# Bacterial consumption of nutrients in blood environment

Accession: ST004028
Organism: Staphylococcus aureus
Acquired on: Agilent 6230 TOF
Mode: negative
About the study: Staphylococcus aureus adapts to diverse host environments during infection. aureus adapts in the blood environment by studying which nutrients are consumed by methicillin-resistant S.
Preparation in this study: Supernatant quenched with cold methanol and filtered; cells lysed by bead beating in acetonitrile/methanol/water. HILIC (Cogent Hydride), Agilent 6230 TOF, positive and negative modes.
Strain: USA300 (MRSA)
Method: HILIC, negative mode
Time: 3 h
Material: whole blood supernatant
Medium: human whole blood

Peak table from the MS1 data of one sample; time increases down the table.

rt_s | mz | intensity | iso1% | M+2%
1003 | 506.859 | 6.6e3 | - | -
1005 | 466.869 | 7.0e3 | - | -
1005 | 284.940 | 6.7e3 | - | -
1006 | 362.932 | 8.4e3 | - | -
1006 | 486.867 | 7.0e3 | - | -
1006 | 222.947 | 6.7e3 | - | -
1007 | 400.895 | 6.4e3 | - | -
1009 | 376.910 | 7.7e3 | - | -
1009 | 522.835 | 6.7e3 | - | -
1009 | 462.856 | 6.6e3 | - | -
1010 | 190.930 | 9.7e3 | - | -
1011 | 440.881 | 9.0e3 | - | -
1012 | 90.133 | 1.6e4 | - | -
1012 | 211.959 | 9.6e3 | - | -
1012 | 550.857 | 7.6e3 | - | -
1012 | 312.904 | 7.4e3 | - | -
1012 | 284.944 | 6.6e3 | - | -
1012 | 352.907 | 6.3e3 | - | -
1012 | 524.833 | 6.1e3 | - | -
1013 | 206.957 | 7.2e3 | - | -
1013 | 460.874 | 6.6e3 | - | -
1014 | 524.827 | 6.6e3 | - | -
1018 | 434.866 | 6.6e3 | - | -
1018 | 400.901 | 6.5e3 | - | -
1018 | 216.021 | 6.4e3 | - | -
1019 | 186.971 | 9.6e3 | - | -
1019 | 262.927 | 8.1e3 | - | -
1019 | 150.947 | 7.1e3 | - | -
1019 | 424.892 | 6.4e3 | - | -
1020 | 342.992 | 6.4e3 | - | -
1020 | 354.916 | 6.4e3 | - | -
1022 | 398.900 | 7.2e3 | - | -
1023 | 111.858 | 1.3e4 | - | -
1023 | 1035.700 | 6.5e3 | - | -
1024 | 281.005 | 9.2e3 | - | -
1024 | 290.937 | 8.7e3 | - | -
1024 | 206.960 | 8.3e3 | - | -
1025 | 446.880 | 7.7e3 | - | -
1026 | 524.831 | 6.2e3 | - | -
1027 | 462.854 | 7.2e3 | - | -
1027 | 374.905 | 7.0e3 | - | -
1027 | 354.921 | 6.2e3 | - | -
1028 | 352.916 | 7.6e3 | - | -
1028 | 460.867 | 7.4e3 | - | -
1028 | 476.855 | 6.7e3 | - | -
1029 | 358.987 | 7.5e3 | - | -
1029 | 522.832 | 7.2e3 | - | -
1029 | 236.949 | 6.7e3 | - | -
1030 | 196.953 | 1.1e4 | - | -
1030 | 252.937 | 6.8e3 | - | -
1031 | 532.828 | 6.5e3 | - | -
1032 | 211.958 | 8.8e3 | - | -
1032 | 566.852 | 6.2e3 | - | -
1033 | 209.955 | 1.6e4 | - | -
1034 | 1021.641 | 1.2e4 | - | -
1035 | 276.923 | 6.2e3 | - | -
1036 | 281.938 | 7.3e3 | - | -
1036 | 474.872 | 6.5e3 | - | -
1037 | 211.963 | 8.3e3 | - | -
1038 | 234.915 | 6.6e3 | - | -
1038 | 486.861 | 6.5e3 | - | -
1038 | 456.865 | 6.2e3 | - | -
1039 | 430.867 | 1.0e4 | - | -
1039 | 550.858 | 6.9e3 | - | -
1039 | 326.906 | 6.4e3 | - | -
1040 | 1021.620 | 1.2e4 | - | -
1040 | 436.875 | 6.7e3 | - | -
1041 | 312.906 | 6.8e3 | - | -
1042 | 212.956 | 1.2e4 | - | -
1042 | 294.893 | 8.4e3 | - | -
1042 | 211.957 | 8.3e3 | - | -
1042 | 190.931 | 7.3e3 | - | -
1042 | 566.846 | 6.4e3 | - | -
1043 | 452.860 | 7.6e3 | - | -
1043 | 354.920 | 7.3e3 | - | -
1043 | 484.869 | 6.6e3 | - | -
1044 | 466.875 | 7.4e3 | - | -
1044 | 374.906 | 7.3e3 | - | -
1045 | 160.974 | 9.5e3 | - | -
1045 | 289.941 | 8.1e3 | - | -
1047 | 294.947 | 7.8e3 | - | -
1048 | 506.855 | 6.5e3 | - | -
1049 | 362.931 | 9.1e3 | - | -
1050 | 444.884 | 7.4e3 | - | -
1050 | 206.958 | 6.9e3 | - | -
1051 | 196.951 | 1.1e4 | - | -
1052 | 462.853 | 6.4e3 | - | -
1053 | 524.839 | 6.6e3 | - | -
1054 | 212.958 | 1.2e4 | - | -
1054 | 472.882 | 7.3e3 | - | -
1054 | 460.872 | 6.9e3 | - | -
1055 | 550.852 | 7.2e3 | - | -
1055 | 508.860 | 6.8e3 | - | -
1055 | 318.930 | 6.3e3 | - | -
1056 | 544.830 | 6.1e3 | - | -
1058 | 522.833 | 7.4e3 | - | -
1058 | 486.870 | 6.5e3 | - | -
1059 | 398.903 | 8.0e3 | - | -
1059 | 444.886 | 6.8e3 | - | -
1060 | 452.854 | 6.2e3 | - | -
1061 | 472.889 | 8.0e3 | - | -
1062 | 175.964 | 8.3e3 | - | -
1062 | 211.960 | 7.7e3 | - | -
1063 | 308.923 | 8.6e3 | - | -
1063 | 466.874 | 7.6e3 | - | -
1063 | 312.905 | 6.9e3 | - | -
1063 | 514.850 | 6.3e3 | - | -
1065 | 484.866 | 6.2e3 | - | -
1065 | 434.869 | 6.1e3 | - | -
1067 | 454.858 | 7.0e3 | - | -
1068 | 388.885 | 9.3e3 | - | -
1068 | 506.865 | 7.6e3 | - | -
1068 | 294.893 | 7.6e3 | - | -
1068 | 566.858 | 7.1e3 | - | -
1069 | 346.905 | 9.0e3 | - | -
1069 | 532.824 | 6.4e3 | - | -
1069 | 446.878 | 6.3e3 | - | -
1069 | 486.868 | 6.3e3 | - | -
1069 | 530.828 | 6.3e3 | - | -
1070 | 155.005 | 3.6e4 | - | -
1071 | 235.033 | 6.3e3 | - | -
1072 | 472.882 | 8.6e3 | - | -
1072 | 294.946 | 7.4e3 | - | -
1072 | 312.908 | 7.4e3 | - | -
1073 | 438.879 | 9.8e3 | - | -
1073 | 137.005 | 7.3e3 | - | -
1075 | 460.866 | 7.1e3 | - | -
1076 | 346.905 | 9.9e3 | - | -
1076 | 514.846 | 6.2e3 | - | -
1077 | 322.921 | 8.4e3 | - | -
1077 | 550.858 | 7.6e3 | - | -
1077 | 432.869 | 7.6e3 | - | -
1077 | 360.884 | 6.3e3 | - | -
1078 | 212.953 | 1.1e4 | - | -
1078 | 484.873 | 7.3e3 | - | -
1078 | 236.948 | 7.0e3 | - | -
1079 | 430.872 | 8.8e3 | - | -
1080 | 137.007 | 8.0e3 | - | -
1081 | 454.856 | 7.1e3 | - | -
1082 | 414.885 | 8.1e3 | - | -
1082 | 284.942 | 6.8e3 | - | -
1082 | 500.852 | 6.6e3 | - | -
1082 | 474.868 | 6.2e3 | - | -
1084 | 400.903 | 6.6e3 | - | -
1086 | 234.916 | 9.2e3 | - | -
1087 | 289.940 | 7.5e3 | - | -
1088 | 352.913 | 7.0e3 | - | -
1088 | 318.928 | 6.6e3 | - | -
1089 | 444.883 | 7.2e3 | - | -
1089 | 446.876 | 6.6e3 | - | -
1089 | 500.852 | 6.3e3 | - | -
1090 | 294.894 | 8.0e3 | - | -
1090 | 252.937 | 6.4e3 | - | -
1091 | 486.870 | 6.3e3 | - | -
1092 | 466.870 | 7.4e3 | - | -
1092 | 276.923 | 6.5e3 | - | -
1092 | 490.871 | 6.4e3 | - | -
1094 | 362.929 | 8.4e3 | - | -
1095 | 262.929 | 1.0e4 | - | -
1096 | 436.876 | 7.7e3 | - | -
1097 | 300.910 | 1.7e4 | - | -
1097 | 250.963 | 1.2e4 | - | -
1097 | 308.923 | 8.4e3 | - | -
1098 | 211.963 | 9.4e3 | - | -
1098 | 221.956 | 7.1e3 | - | -
1099 | 338.901 | 6.7e3 | - | -
1099 | 283.001 | 6.5e3 | - | -
1100 | 452.858 | 7.7e3 | - | -
1101 | 276.926 | 6.2e3 | - | -
1102 | 206.957 | 7.2e3 | - | -
1102 | 482.861 | 6.6e3 | - | -
1102 | 446.884 | 6.5e3 | - | -
1103 | 168.980 | 9.2e3 | - | -
1103 | 360.889 | 6.3e3 | - | -
1104 | 468.859 | 6.3e3 | - | -
1105 | 190.931 | 9.1e3 | - | -
1105 | 326.905 | 6.7e3 | - | -
1106 | 290.934 | 9.9e3 | - | -
1108 | 240.932 | 1.1e4 | - | -
1108 | 283.005 | 6.9e3 | - | -
1108 | 474.873 | 6.6e3 | - | -
1109 | 506.859 | 6.9e3 | - | -
1109 | 1035.802 | 6.8e3 | - | -
1112 | 354.919 | 7.7e3 | - | -
1113 | 400.899 | 6.3e3 | - | -
1114 | 209.959 | 1.8e4 | - | -
1114 | 211.955 | 8.0e3 | - | -
1114 | 360.886 | 7.7e3 | - | -
1114 | 466.877 | 7.6e3 | - | -
1114 | 484.873 | 6.2e3 | - | -
1115 | 318.925 | 6.7e3 | - | -
1117 | 212.954 | 1.0e4 | - | -
1117 | 470.865 | 6.5e3 | - | -
1118 | 486.864 | 7.0e3 | - | -
1118 | 538.828 | 6.1e3 | - | -
1119 | 284.941 | 6.7e3 | - | -
1119 | 446.877 | 6.4e3 | - | -
1122 | 506.864 | 8.4e3 | - | -
1122 | 175.967 | 7.8e3 | - | -
1123 | 1038.013 | 8.7e3 | - | -
